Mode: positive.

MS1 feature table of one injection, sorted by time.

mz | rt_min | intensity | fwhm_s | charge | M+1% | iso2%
471.342 | 15.28 | 1.4e1 | 3 | - | - | -
702.703 | 15.28 | 1.3e1 | 5 | - | - | -
451.800 | 15.28 | 1.2e1 | 5 | - | - | -
533.487 | 15.28 | 1.1e1 | 3 | - | - | -
256.920 | 15.29 | 2.5e1 | 8 | - | - | -
638.650 | 15.29 | 2.4e1 | 5 | - | - | -
607.601 | 15.29 | 2.4e1 | 3 | - | - | -
581.588 | 15.29 | 2.4e1 | 6 | - | - | -
611.632 | 15.29 | 1.8e1 | 4 | - | - | -
584.509 | 15.29 | 1.7e1 | 5 | - | - | -
207.025 | 15.29 | 1.4e1 | 9 | - | - | -
552.559 | 15.30 | 5.3e1 | 4 | - | - | -
538.540 | 15.30 | 4.8e1 | 11 | - | - | -
678.683 | 15.30 | 2.1e1 | 5 | - | - | -
715.195 | 15.30 | 1.5e1 | 4 | - | - | -
156.996 | 15.31 | 2.1e1 | 6 | - | - | -
101.968 | 15.31 | 1.6e1 | 19 | - | - | -
637.637 | 15.31 | 1.5e1 | 3 | - | - | -
113.518 | 15.31 | 1.4e1 | 5 | - | - | -
385.294 | 15.31 | 1.4e1 | 4 | - | - | -
594.602 | 15.31 | 3.6e1 | 4 | - | - | -
664.667 | 15.31 | 2.4e1 | 4 | - | - | -
562.541 | 15.32 | 4.1e1 | 13 | - | - | -
608.609 | 15.32 | 3.5e1 | 4 | - | - | -
548.527 | 15.32 | 3.2e1 | 6 | - | - | -
646.631 | 15.32 | 2.9e1 | 5 | - | - | -
664.679 | 15.32 | 2.1e1 | 4 | - | - | -
157.000 | 15.32 | 1.6e1 | 3 | - | - | -
188.985 | 15.32 | 1.3e1 | 5 | - | - | -
541.558 | 15.32 | 1.3e1 | 3 | - | - | -
552.548 | 15.33 | 4.6e1 | 6 | - | - | -
522.509 | 15.33 | 4.4e1 | 17 | - | - | -
550.539 | 15.33 | 4.3e1 | 8 | - | - | -
614.563 | 15.33 | 2.7e1 | 5 | - | - | -
569.587 | 15.33 | 1.6e1 | 4 | - | - | -
583.597 | 15.33 | 1.1e1 | 4 | - | - | -
486.511 | 15.33 | 9.1e0 | 4 | - | - | -
101.011 | 15.34 | 3.8e1 | 40 | - | - | -
658.623 | 15.34 | 2.9e1 | 7 | - | - | -
662.674 | 15.34 | 2.6e1 | 3 | - | - | -
599.427 | 15.34 | 1.5e1 | 3 | - | - | -
773.513 | 15.34 | 1.5e1 | 12 | - | - | -
590.563 | 15.35 | 3.7e1 | 16 | - | - | -
338.348 | 15.35 | 2.9e1 | 11 | - | - | -
511.505 | 15.35 | 2.6e1 | 2 | - | - | -
586.539 | 15.35 | 2.2e1 | 4 | - | - | -
441.316 | 15.35 | 2.1e1 | 5 | - | - | -
702.691 | 15.35 | 1.3e1 | 4 | - | - | -
142.993 | 15.36 | 3.9e1 | 41 | - | - | -
526.534 | 15.36 | 3.4e1 | 6 | - | - | -
634.637 | 15.36 | 3.2e1 | 5 | - | - | -
676.690 | 15.36 | 2.2e1 | 5 | - | - | -
514.538 | 15.36 | 1.7e1 | 6 | - | - | -
466.443 | 15.36 | 1.6e1 | 5 | - | - | -
518.468 | 15.36 | 1.5e1 | 8 | - | - | -
665.666 | 15.36 | 1.4e1 | 4 | - | - | -
185.993 | 15.36 | 1.2e1 | 9 | - | - | -
640.568 | 15.36 | 9.9e0 | 3 | - | - | -
510.512 | 15.36 | 3.9e1 | 6 | - | - | -
615.510 | 15.36 | 3.8e1 | 4 | - | - | -
560.524 | 15.36 | 2.7e1 | 2 | - | - | -
577.561 | 15.36 | 2.2e1 | 7 | - | - | -
565.568 | 15.36 | 2.1e1 | 6 | - | - | -
492.457 | 15.36 | 1.8e1 | 3 | - | - | -
726.683 | 15.36 | 1.7e1 | 5 | - | - | -
357.272 | 15.36 | 1.6e1 | 4 | - | - | -
651.649 | 15.36 | 1.4e1 | 5 | - | - | -
102.131 | 15.36 | 1.3e1 | 4 | - | - | -
223.994 | 15.37 | 4.6e1 | 26 | - | - | -
582.596 | 15.37 | 3.4e1 | 5 | - | - | -
660.643 | 15.37 | 2.7e1 | 12 | - | - | -
666.689 | 15.37 | 2.4e1 | 5 | - | - | -
551.538 | 15.37 | 2.3e1 | 4 | - | - | -
103.959 | 15.37 | 2.2e1 | 6 | - | - | -
417.238 | 15.37 | 1.7e1 | 4 | - | - | -
450.393 | 15.37 | 1.1e1 | 4 | - | - | -
536.527 | 15.38 | 4.7e1 | 14 | - | - | -
604.588 | 15.38 | 3.7e1 | 8 | - | - | -
632.624 | 15.38 | 3.2e1 | 5 | - | - | -
588.554 | 15.38 | 3.2e1 | 8 | - | - | -
656.630 | 15.38 | 2.1e1 | 6 | - | - | -
525.527 | 15.38 | 2.0e1 | 6 | - | - | -
649.644 | 15.38 | 1.9e1 | 5 | - | - | -
535.513 | 15.38 | 1.9e1 | 10 | - | - | -
694.716 | 15.38 | 1.3e1 | 7 | - | - | -
418.236 | 15.38 | 1.2e1 | 6 | - | - | -
801.536 | 15.39 | 2.1e1 | 5 | - | - | -
494.805 | 15.39 | 2.0e1 | 5 | - | - | -
182.193 | 15.39 | 2.0e1 | 3 | - | - | -
544.478 | 15.39 | 1.7e1 | 5 | - | - | -
158.996 | 15.39 | 8.8e0 | 4 | - | - | -
512.521 | 15.40 | 3.5e1 | 14 | - | - | -
508.490 | 15.40 | 3.1e1 | 10 | - | - | -
672.638 | 15.40 | 2.8e1 | 6 | - | - | -
647.633 | 15.40 | 2.1e1 | 5 | - | - | -
715.208 | 15.40 | 1.8e1 | 7 | - | - | -
699.648 | 15.40 | 1.3e1 | 7 | - | - | -
689.687 | 15.40 | 1.3e1 | 4 | - | - | -
136.022 | 15.40 | 1.2e1 | 4 | - | - | -
540.553 | 15.41 | 3.8e1 | 8 | - | - | -
623.635 | 15.41 | 2.0e1 | 4 | - | - | -
686.651 | 15.41 | 1.8e1 | 5 | - | - | -
650.655 | 15.42 | 3.1e1 | 7 | - | - | -
146.986 | 15.42 | 3.1e1 | 17 | - | - | -
704.702 | 15.42 | 1.8e1 | 6 | - | - | -
583.609 | 15.42 | 1.8e1 | 7 | - | - | -
733.458 | 15.42 | 1.5e1 | 3 | - | - | -
470.462 | 15.42 | 1.4e1 | 4 | - | - | -
357.266 | 15.42 | 1.2e1 | 7 | - | - | -
928.246 | 15.42 | 1.2e1 | 8 | - | - | -
538.528 | 15.42 | 4.4e1 | 3 | - | - | -
618.604 | 15.42 | 3.8e1 | 5 | - | - | -
636.638 | 15.42 | 3.6e1 | 7 | - | - | -
591.569 | 15.42 | 2.5e1 | 14 | - | - | -
638.647 | 15.42 | 2.2e1 | 4 | - | - | -
480.456 | 15.42 | 1.9e1 | 13 | - | - | -
670.627 | 15.42 | 1.8e1 | 6 | - | - | -
112.087 | 15.42 | 1.6e1 | 7 | - | - | -
102.507 | 15.42 | 1.2e1 | 9 | - | - | -
554.575 | 15.43 | 4.8e1 | 10 | - | - | -
524.517 | 15.43 | 4.5e1 | 14 | - | - | -
579.569 | 15.43 | 2.6e1 | 12 | - | - | -
507.494 | 15.43 | 1.2e1 | 5 | - | - | -
664.664 | 15.44 | 2.7e1 | 7 | - | - | -
563.544 | 15.44 | 2.7e1 | 4 | - | - | -
614.565 | 15.44 | 2.4e1 | 3 | - | - | -
154.975 | 15.44 | 2.1e1 | 5 | - | - | -
631.613 | 15.44 | 2.0e1 | 6 | - | - | -
714.664 | 15.44 | 1.2e1 | 4 | - | - | -
601.546 | 15.44 | 1.1e1 | 4 | - | - | -
497.328 | 15.44 | 8.1e0 | 4 | - | - | -
522.513 | 15.45 | 4.5e1 | 6 | - | - | -
536.518 | 15.45 | 4.5e1 | 8 | - | - | -
556.570 | 15.45 | 1.8e1 | 4 | - | - | -
700.675 | 15.45 | 1.7e1 | 10 | - | - | -
654.600 | 15.45 | 1.6e1 | 5 | - | - | -
555.556 | 15.45 | 1.6e1 | 3 | - | - | -
136.027 | 15.45 | 1.2e1 | 4 | - | - | -
496.486 | 15.46 | 3.5e1 | 7 | - | - | -
338.342 | 15.46 | 3.4e1 | 3 | - | - | -
605.590 | 15.46 | 2.6e1 | 10 | - | - | -
647.641 | 15.46 | 1.8e1 | 3 | - | - | -
495.478 | 15.46 | 1.4e1 | 6 | - | - | -
500.524 | 15.46 | 1.3e1 | 10 | - | - | -
588.552 | 15.47 | 3.9e1 | 10 | 1 | 49 | -
525.521 | 15.47 | 2.3e1 | 11 | - | - | -
641.586 | 15.47 | 1.1e1 | 5 | - | - | -
693.436 | 15.47 | 1.1e1 | 5 | - | - | -
112.965 | 15.47 | 8.2e0 | 6 | - | - | -
510.506 | 15.47 | 5.1e1 | 8 | - | - | -
620.619 | 15.47 | 4.7e1 | 13 | - | - | -
594.604 | 15.47 | 4.1e1 | 7 | - | - | -
520.495 | 15.47 | 2.9e1 | 16 | - | - | -
494.480 | 15.47 | 2.6e1 | 14 | - | - | -
796.564 | 15.47 | 2.4e1 | 6 | - | - | -
637.650 | 15.47 | 2.0e1 | 10 | - | - | -
590.574 | 15.48 | 4.4e1 | 4 | - | - | -
624.638 | 15.48 | 3.5e1 | 15 | - | - | -
603.572 | 15.48 | 3.0e1 | 6 | - | - | -
570.603 | 15.48 | 2.5e1 | 11 | - | - | -
498.507 | 15.48 | 2.5e1 | 6 | - | - | -
927.252 | 15.48 | 2.5e1 | 6 | - | - | -
113.520 | 15.48 | 1.4e1 | 2 | - | - | -
653.696 | 15.48 | 1.3e1 | 7 | - | - | -
655.594 | 15.48 | 1.2e1 | 4 | - | - | -
592.585 | 15.49 | 4.9e1 | 15 | 1 | 57 | -
648.646 | 15.49 | 3.9e1 | 10 | - | - | -
676.663 | 15.49 | 3.0e1 | 4 | - | - | -
586.544 | 15.49 | 2.7e1 | 7 | - | - | -
551.532 | 15.49 | 2.3e1 | 3 | - | - | -
549.516 | 15.49 | 2.0e1 | 4 | - | - | -
401.287 | 15.49 | 1.2e1 | 4 | - | - | -
726.694 | 15.49 | 1.1e1 | 8 | - | - | -
548.522 | 15.50 | 4.1e1 | 13 | - | - | -
508.486 | 15.50 | 2.9e1 | 6 | - | - | -
644.617 | 15.50 | 2.7e1 | 5 | - | - | -
484.493 | 15.50 | 2.0e1 | 5 | - | - | -
698.645 | 15.50 | 1.8e1 | 5 | - | - | -
112.084 | 15.50 | 9.9e0 | 5 | - | - | -
486.516 | 15.50 | 9.1e0 | 5 | - | - | -
526.539 | 15.51 | 3.7e1 | 9 | - | - | -
138.980 | 15.51 | 2.8e1 | 9 | - | - | -
575.528 | 15.51 | 2.2e1 | 5 | - | - | -
535.509 | 15.51 | 1.9e1 | 3 | - | - | -
357.263 | 15.51 | 1.8e1 | 5 | - | - | -
550.539 | 15.52 | 5.2e1 | 8 | - | - | -
646.619 | 15.52 | 3.1e1 | 7 | - | - | -
595.601 | 15.52 | 3.1e1 | 10 | - | - | -
494.472 | 15.52 | 2.6e1 | 5 | - | - | -
558.502 | 15.52 | 1.7e1 | 7 | - | - | -
540.544 | 15.53 | 4.7e1 | 3 | - | - | -
632.604 | 15.53 | 3.6e1 | 8 | - | - | -
635.639 | 15.53 | 2.5e1 | 8 | - | - | -
182.192 | 15.53 | 2.5e1 | 8 | - | - | -
619.593 | 15.53 | 2.4e1 | 4 | - | - | -
302.902 | 15.53 | 1.2e1 | 5 | - | - | -
724.677 | 15.53 | 1.1e1 | 8 | - | - | -
636.654 | 15.53 | 4.8e1 | 4 | - | - | -
223.995 | 15.53 | 4.4e1 | 10 | - | - | -
338.349 | 15.53 | 3.8e1 | 4 | - | - | -
625.543 | 15.53 | 9.3e0 | 3 | - | - | -
630.604 | 15.54 | 2.8e1 | 8 | - | - | -
241.893 | 15.54 | 2.3e1 | 7 | - | - | -
691.699 | 15.54 | 2.0e1 | 5 | - | - | -
401.296 | 15.54 | 1.3e1 | 5 | - | - | -
399.313 | 15.54 | 1.2e1 | 5 | - | - | -
136.028 | 15.54 | 1.1e1 | 3 | - | - | -
734.750 | 15.54 | 9.1e0 | 4 | - | - | -
662.658 | 15.55 | 3.5e1 | 8 | - | - | -
652.673 | 15.55 | 2.8e1 | 8 | - | - | -
619.616 | 15.55 | 2.5e1 | 5 | - | - | -
525.535 | 15.55 | 2.3e1 | 13 | - | - | -
601.543 | 15.55 | 2.2e1 | 5 | - | - | -
703.689 | 15.55 | 1.3e1 | 5 | - | - | -
284.914 | 15.56 | 3.7e1 | 11 | - | - | -
498.496 | 15.56 | 2.5e1 | 6 | - | - | -
114.018 | 15.56 | 2.2e1 | 12 | - | - | -
533.488 | 15.56 | 1.3e1 | 8 | - | - | -
689.684 | 15.56 | 1.3e1 | 3 | - | - | -
574.537 | 15.57 | 4.4e1 | 12 | - | - | -
638.660 | 15.57 | 3.7e1 | 10 | - | - | -
572.504 | 15.57 | 2.6e1 | 7 | - | - | -
555.558 | 15.57 | 2.6e1 | 3 | - | - | -
645.615 | 15.57 | 2.1e1 | 5 | - | - | -
149.028 | 15.57 | 1.1e1 | 5 | - | - | -
839.512 | 15.57 | 9.0e0 | 4 | - | - | -
618.594 | 15.58 | 3.7e1 | 13 | - | - | -
591.575 | 15.58 | 2.8e1 | 5 | - | - | -
656.603 | 15.58 | 2.1e1 | 4 | - | - | -
429.321 | 15.58 | 1.3e1 | 6 | - | - | -
530.484 | 15.58 | 1.1e1 | 5 | - | - | -
676.678 | 15.58 | 3.1e1 | 12 | - | - | -
508.496 | 15.58 | 2.8e1 | 7 | - | - | -
600.432 | 15.58 | 2.3e1 | 4 | - | - | -
599.420 | 15.59 | 3.1e1 | 3 | - | - | -
617.581 | 15.59 | 2.6e1 | 8 | - | - | -
617.434 | 15.59 | 2.6e1 | 6 | - | - | -
532.490 | 15.59 | 2.1e1 | 5 | - | - | -
136.024 | 15.59 | 1.4e1 | 3 | - | - | -
636.638 | 15.60 | 4.5e1 | 4 | - | - | -
610.608 | 15.60 | 3.2e1 | 5 | - | - | -
244.899 | 15.60 | 1.8e1 | 9 | - | - | -
105.958 | 15.60 | 1.0e1 | 4 | - | - | -
554.567 | 15.61 | 5.3e1 | 10 | - | - | -
568.575 | 15.61 | 4.6e1 | 5 | - | - | -
622.636 | 15.61 | 4.5e1 | 10 | - | - | -
565.553 | 15.61 | 3.5e1 | 5 | - | - | -
553.553 | 15.61 | 3.0e1 | 22 | - | - | -
665.691 | 15.61 | 1.9e1 | 6 | - | - | -
673.646 | 15.61 | 1.9e1 | 5 | - | - | -
186.985 | 15.62 | 5.0e1 | 12 | - | - | -
540.556 | 15.62 | 4.7e1 | 8 | - | - | -
648.646 | 15.62 | 4.7e1 | 9 | - | - | -
579.562 | 15.62 | 3.1e1 | 8 | - | - | -
603.574 | 15.62 | 2.4e1 | 4 | - | - | -
651.665 | 15.62 | 1.9e1 | 4 | - | - | -
730.713 | 15.62 | 1.5e1 | 4 | - | - | -
629.572 | 15.62 | 1.4e1 | 7 | - | - | -
101.966 | 15.62 | 1.0e1 | 8 | - | - | -
562.535 | 15.63 | 5.3e1 | 10 | - | - | -
567.569 | 15.63 | 3.9e1 | 16 | - | - | -
496.496 | 15.63 | 3.0e1 | 4 | - | - | -
492.460 | 15.63 | 1.8e1 | 5 | - | - | -
103.957 | 15.63 | 1.8e1 | 3 | - | - | -
958.638 | 15.63 | 1.7e1 | 6 | - | - | -
497.482 | 15.63 | 1.6e1 | 8 | - | - | -
571.503 | 15.63 | 1.5e1 | 4 | - | - | -
178.995 | 15.63 | 8.2e0 | 3 | - | - | -
622.629 | 15.64 | 4.9e1 | 5 | - | - | -
534.510 | 15.64 | 4.3e1 | 22 | - | - | -
508.489 | 15.64 | 3.6e1 | 17 | - | - | -
658.623 | 15.64 | 2.7e1 | 13 | - | - | -
963.613 | 15.64 | 2.4e1 | 12 | - | - | -
487.261 | 15.64 | 1.0e1 | 5 | - | - | -
634.642 | 15.64 | 4.0e1 | 4 | - | - | -
607.605 | 15.64 | 2.9e1 | 6 | - | - | -
664.678 | 15.64 | 2.9e1 | 16 | - | - | -
146.983 | 15.64 | 2.7e1 | 5 | - | - | -
677.680 | 15.64 | 2.2e1 | 9 | - | - | -
482.477 | 15.64 | 2.0e1 | 6 | - | - | -
125.977 | 15.64 | 9.1e0 | 7 | - | - | -
634.625 | 15.65 | 4.6e1 | 12 | - | - | -
588.560 | 15.65 | 3.7e1 | 5 | - | - | -
101.011 | 15.65 | 3.2e1 | 8 | - | - | -
593.578 | 15.65 | 3.0e1 | 6 | - | - | -
547.503 | 15.65 | 2.3e1 | 7 | - | - | -
527.541 | 15.65 | 2.1e1 | 8 | - | - | -
778.530 | 15.65 | 1.1e1 | 5 | - | - | -
694.725 | 15.65 | 1.1e1 | 5 | - | - | -
548.519 | 15.66 | 4.5e1 | 16 | - | - | -
546.510 | 15.66 | 3.1e1 | 10 | - | - | -
623.641 | 15.66 | 2.4e1 | 6 | - | - | -
708.507 | 15.66 | 9.1e0 | 5 | - | - | -
245.883 | 15.67 | 3.5e1 | 7 | - | - | -
575.537 | 15.67 | 2.6e1 | 6 | - | - | -
542.568 | 15.67 | 2.1e1 | 5 | - | - | -
602.570 | 15.68 | 3.9e1 | 7 | - | - | -
652.657 | 15.68 | 3.3e1 | 6 | - | - | -
145.956 | 15.68 | 3.2e1 | 8 | - | - | -
586.534 | 15.68 | 3.2e1 | 11 | - | - | -
103.960 | 15.68 | 2.1e1 | 21 | - | - | -
687.653 | 15.68 | 1.5e1 | 5 | - | - | -
519.469 | 15.68 | 1.2e1 | 4 | - | - | -
666.694 | 15.69 | 2.7e1 | 6 | - | - | -
525.521 | 15.69 | 2.2e1 | 5 | - | - | -
686.657 | 15.69 | 2.0e1 | 2 | - | - | -
100.962 | 15.69 | 1.8e1 | 5 | - | - | -
606.610 | 15.69 | 4.7e1 | 5 | - | - | -
526.538 | 15.69 | 3.6e1 | 4 | - | - | -
633.614 | 15.69 | 3.4e1 | 5 | - | - | -
635.637 | 15.69 | 2.8e1 | 3 | - | - | -
672.643 | 15.69 | 2.6e1 | 7 | - | - | -
549.522 | 15.69 | 2.3e1 | 12 | - | - | -
494.809 | 15.69 | 1.0e1 | 4 | - | - | -
604.584 | 15.70 | 4.7e1 | 22 | - | - | -
646.634 | 15.70 | 4.2e1 | 22 | - | - | -
630.596 | 15.70 | 4.1e1 | 3 | - | - | -
676.669 | 15.70 | 3.5e1 | 3 | - | - | -
551.534 | 15.70 | 3.4e1 | 5 | - | - | -
624.648 | 15.70 | 3.1e1 | 4 | - | - | -
138.987 | 15.70 | 1.9e1 | 3 | - | - | -
861.481 | 15.70 | 1.1e1 | 6 | - | - | -
632.616 | 15.71 | 4.4e1 | 13 | - | - | -
540.541 | 15.71 | 4.4e1 | 5 | - | - | -
486.271 | 15.71 | 3.7e1 | 6 | - | - | -
610.634 | 15.71 | 3.7e1 | 5 | 1 | 51 | -
690.696 | 15.71 | 3.4e1 | 15 | - | - | -
577.547 | 15.71 | 2.8e1 | 7 | - | - | -
511.516 | 15.71 | 2.2e1 | 4 | - | - | -
700.669 | 15.71 | 2.2e1 | 6 | - | - | -
443.344 | 15.71 | 1.7e1 | 6 | - | - | -
657.627 | 15.71 | 1.5e1 | 4 | - | - | -
514.523 | 15.71 | 1.2e1 | 2 | - | - | -
623.634 | 15.72 | 3.5e1 | 3 | - | - | -
284.917 | 15.72 | 2.7e1 | 7 | - | - | -
600.547 | 15.72 | 2.7e1 | 7 | - | - | -
964.620 | 15.72 | 1.7e1 | 5 | - | - | -
286.913 | 15.72 | 1.4e1 | 6 | - | - | -
545.495 | 15.72 | 1.3e1 | 5 | - | - | -
587.530 | 15.73 | 3.2e1 | 9 | - | - | -
644.609 | 15.73 | 3.0e1 | 5 | - | - | -
539.533 | 15.73 | 3.0e1 | 3 | - | - | -
659.633 | 15.73 | 2.5e1 | 5 | - | - | -
142.996 | 15.73 | 2.4e1 | 6 | - | - | -
841.523 | 15.73 | 2.3e1 | 4 | - | - | -
617.585 | 15.73 | 2.2e1 | 3 | - | - | -
556.585 | 15.73 | 2.2e1 | 7 | - | - | -
861.506 | 15.73 | 1.6e1 | 4 | - | - | -
714.697 | 15.73 | 1.6e1 | 4 | 2 | 133 | -
114.016 | 15.73 | 1.5e1 | 8 | - | - | -
102.131 | 15.73 | 1.0e1 | 5 | - | - | -
605.589 | 15.74 | 3.5e1 | 10 | - | - | -
637.646 | 15.74 | 3.1e1 | 7 | - | - | -
716.701 | 15.74 | 2.0e1 | 5 | - | - | -
494.822 | 15.74 | 1.2e1 | 3 | - | - | -
642.598 | 15.75 | 2.9e1 | 7 | - | - | -
688.671 | 15.75 | 2.6e1 | 7 | - | - | -
521.487 | 15.75 | 2.3e1 | 5 | - | - | -
556.480 | 15.75 | 1.7e1 | 5 | - | - | -
486.501 | 15.75 | 1.2e1 | 4 | - | - | -
486.259 | 15.75 | 4.3e1 | 7 | - | - | -
649.656 | 15.75 | 2.9e1 | 4 | - | - | -
486.768 | 15.75 | 2.5e1 | 7 | 1 | 40 | -
871.512 | 15.75 | 2.0e1 | 3 | - | - | -
946.621 | 15.75 | 1.9e1 | 7 | - | - | -
720.705 | 15.75 | 1.3e1 | 4 | - | - | -
545.474 | 15.75 | 1.2e1 | 3 | - | - | -
540.549 | 15.76 | 4.7e1 | 3 | - | - | -
512.517 | 15.76 | 4.4e1 | 12 | - | - | -
588.557 | 15.76 | 3.9e1 | 3 | - | - | -
551.542 | 15.76 | 3.3e1 | 7 | - | - | -
652.671 | 15.76 | 3.2e1 | 3 | - | - | -
146.987 | 15.76 | 3.0e1 | 9 | - | - | -
953.565 | 15.76 | 3.0e1 | 9 | 1 | 59 | -
525.530 | 15.76 | 2.3e1 | 8 | - | - | -
523.501 | 15.76 | 1.8e1 | 6 | - | - | -
112.088 | 15.76 | 1.5e1 | 7 | - | - | -
582.595 | 15.77 | 4.9e1 | 4 | - | - | -
636.641 | 15.77 | 4.9e1 | 7 | - | - | -
596.614 | 15.77 | 4.3e1 | 7 | - | - | -
245.888 | 15.77 | 2.9e1 | 8 | - | - | -
487.271 | 15.77 | 2.7e1 | 6 | - | - | -
313.251 | 15.77 | 2.1e1 | 3 | - | - | -
561.523 | 15.77 | 2.0e1 | 5 | - | - | -
170.100 | 15.77 | 1.5e1 | 18 | - | - | -
102.127 | 15.77 | 1.3e1 | 3 | - | - | -
602.569 | 15.78 | 5.0e1 | 9 | - | - | -
223.993 | 15.78 | 3.2e1 | 22 | - | - | -
911.547 | 15.78 | 2.9e1 | 6 | - | - | -
514.551 | 15.78 | 1.6e1 | 4 | - | - | -
124.092 | 15.78 | 1.3e1 | 7 | - | - | -
964.646 | 15.78 | 1.0e1 | 2 | - | - | -
934.656 | 15.79 | 4.2e1 | 5 | - | - | -
407.335 | 15.79 | 3.3e1 | 12 | - | - | -
560.518 | 15.79 | 3.2e1 | 3 | - | - | -
940.586 | 15.79 | 3.1e1 | 8 | - | - | -
494.471 | 15.79 | 3.0e1 | 14 | - | - | -
484.388 | 15.79 | 2.1e1 | 7 | - | - | -
518.467 | 15.79 | 1.8e1 | 6 | - | - | -
528.553 | 15.79 | 1.7e1 | 3 | - | - | -
